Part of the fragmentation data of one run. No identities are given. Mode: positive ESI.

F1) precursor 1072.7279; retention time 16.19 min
strong (>30%): 184.0732 878.6988
medium (5-30%): 86.0970 124.9999 879.7025

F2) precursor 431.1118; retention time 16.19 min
strong (>30%): 116.9681 195.0360 237.0826
medium (5-30%): 134.9784

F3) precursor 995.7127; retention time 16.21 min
strong (>30%): 184.0731
medium (5-30%): 86.0969 124.9998 801.6833
weak (<5%): 802.6860

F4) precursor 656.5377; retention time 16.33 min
strong (>30%): 376.2608
medium (5-30%): 60.0452 280.2629 316.2400 334.2503 377.2643
weak (<5%): 57.0707 95.0859

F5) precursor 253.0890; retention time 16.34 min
strong (>30%): 59.0612 108.9267 116.9681 195.0359
medium (5-30%): 126.9371 132.9630 150.9555 168.9839
weak (<5%): 193.0027

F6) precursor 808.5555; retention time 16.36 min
strong (>30%): 116.9681 195.0360
medium (5-30%): 316.2398 334.2501 614.5269

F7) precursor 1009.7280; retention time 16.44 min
strong (>30%): 184.0731
medium (5-30%): 86.0969 124.9998 815.6988

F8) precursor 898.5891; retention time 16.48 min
strong (>30%): 116.9681 195.0359
medium (5-30%): 184.0732

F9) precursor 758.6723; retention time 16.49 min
strong (>30%): 184.0731 564.6434
medium (5-30%): 86.0969 124.9999 565.6472

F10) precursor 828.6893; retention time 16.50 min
strong (>30%): 184.0730 264.2679
medium (5-30%): 86.0969 116.9681 124.9997 195.0360 252.2679 591.6619 828.6851
weak (<5%): 60.0815 630.6176 648.6268 810.6816

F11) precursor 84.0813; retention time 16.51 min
strong (>30%): 55.0551
medium (5-30%): 53.0030 84.0814
weak (<5%): 53.9005 78.1080

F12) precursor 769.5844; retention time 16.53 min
strong (>30%): 128.0706 471.2979
medium (5-30%): 60.0815 141.0657 184.0732 299.2133 472.3013 489.3084 769.5792
weak (<5%): 70.0658

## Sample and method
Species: Homo sapiens
Mass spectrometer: Q-Exactive MS
Study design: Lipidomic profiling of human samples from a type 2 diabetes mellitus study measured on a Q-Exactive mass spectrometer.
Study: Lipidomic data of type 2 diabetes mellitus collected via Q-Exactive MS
